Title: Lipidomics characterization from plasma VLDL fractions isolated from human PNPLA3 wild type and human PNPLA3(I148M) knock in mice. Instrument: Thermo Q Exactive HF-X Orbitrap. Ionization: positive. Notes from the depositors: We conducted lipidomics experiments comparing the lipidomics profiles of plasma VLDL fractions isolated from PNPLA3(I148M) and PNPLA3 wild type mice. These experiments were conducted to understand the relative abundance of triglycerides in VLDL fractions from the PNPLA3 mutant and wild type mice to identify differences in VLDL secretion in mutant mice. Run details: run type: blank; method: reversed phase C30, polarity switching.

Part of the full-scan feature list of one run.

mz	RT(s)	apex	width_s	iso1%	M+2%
242.0347	798	2.4e5	10	-	-
280.0965	798	2.2e5	6	-	-
265.1656	798	1.7e5	28	-	-
432.2803	798	1.5e5	30	-	-
420.3316	798	1.4e5	7	-	-
562.5409	798	1.3e5	15	-	-
351.3296	799	2.2e5	215	-	-
279.1579	799	1.5e5	15	-	-
228.1167	799	1.4e5	35	-	-
213.0981	800	2.1e5	175	-	-
322.1860	800	2.0e5	57	-	-
267.1568	800	1.9e5	10	-	-
405.1252	800	1.6e5	7	-	-
257.1605	800	1.5e5	18	-	-
257.1722	800	1.5e5	11	-	-
229.1045	800	1.5e5	12	-	-
309.2031	800	1.3e5	12	-	-
714.6592	801	2.6e5	17	-	-
212.1586	801	2.0e5	113	-	-
341.1931	801	2.0e5	199	-	-
226.1297	801	1.7e5	14	-	-
634.6334	801	1.7e5	12	-	-
307.0313	801	1.5e5	18	-	-
601.4719	802	1.9e5	118	-	-
309.2277	802	1.9e5	47	-	-
747.5654	802	1.8e5	19	-	-
550.5196	802	1.7e5	33	-	-
230.1751	802	1.6e5	35	-	-
536.6129	802	1.6e5	5	-	-
689.5240	802	1.5e5	4	-	-
476.3066	802	1.4e5	7	-	-
735.6377	803	2.8e5	19	65	-
713.6553	804	3.9e5	18	-	-
339.3732	805	1.8e5	34	-	-
269.1606	805	1.7e5	71	-	-
589.5493	805	1.6e5	19	-	-
248.1352	805	1.5e5	26	-	-
241.2021	805	1.7e5	21	-	-
210.1794	806	1.8e5	17	-	-
495.4785	806	1.7e5	42	-	-
673.5290	806	1.5e5	20	-	-
542.4263	807	1.7e5	87	-	-
408.3320	807	1.5e5	39	-	-
252.1445	808	2.3e5	138	-	-
307.0313	808	1.8e5	5	-	-
345.1881	808	1.7e5	39	-	-
279.1812	808	1.7e5	27	-	-
293.1963	808	1.6e5	3	-	-
327.2013	808	1.4e5	13	-	-
621.5977	808	1.4e5	8	-	-
226.0120	808	1.4e5	40	-	-
313.1166	808	1.3e5	6	-	-
776.5749	809	1.5e5	10	-	-
761.6713	810	2.1e5	42	-	-
740.5784	810	1.8e5	19	-	-
590.6067	810	1.5e5	24	-	-
221.1757	810	1.4e5	6	-	-
305.0289	811	2.1e5	116	-	-
219.1450	811	2.0e5	25	-	-
313.1981	811	1.9e5	48	-	-
248.1240	811	1.8e5	77	-	-
251.1252	811	1.6e5	15	-	-
311.2558	811	1.6e5	25	-	-
308.2431	811	1.6e5	17	-	-
216.1594	811	1.6e5	19	-	-
461.4464	811	1.4e5	25	-	-
283.1876	811	1.3e5	12	-	-
420.3318	812	1.6e5	5	-	-
256.1906	813	1.9e5	39	-	-
275.2773	813	1.8e5	33	-	-
266.1726	813	1.7e5	36	-	-
302.2335	813	1.7e5	29	-	-
604.5463	813	1.6e5	13	-	-
545.5406	813	1.5e5	24	-	-
243.1564	813	3.0e5	39	-	-
727.6713	813	1.6e5	19	-	-
210.1601	813	1.6e5	25	-	-
204.1173	813	1.6e5	29	-	-
213.1709	813	1.4e5	15	-	-
255.0749	813	1.4e5	26	-	-
289.1620	814	1.9e5	39	-	-
302.3051	814	1.9e5	66	-	-
414.2696	814	1.7e5	21	-	-
265.1656	814	1.7e5	42	-	-
747.5658	814	1.6e5	28	-	-
343.1537	814	1.6e5	27	-	-
762.2192	814	1.5e5	12	-	-
244.1655	815	2.1e5	55	-	-
710.6159	815	1.8e5	27	-	-
378.3578	815	1.6e5	24	-	-
568.5677	815	1.6e5	8	-	-
726.6108	816	2.0e5	30	-	-
267.1570	816	1.5e5	17	-	-
832.2408	816	1.4e5	16	-	-
279.1579	817	1.5e5	9	-	-
754.6193	818	1.6e5	13	-	-
751.6324	818	1.5e5	10	-	-
645.6654	818	1.3e5	5	-	-
221.1759	819	1.8e5	6	-	-
222.1347	819	1.6e5	10	-	-
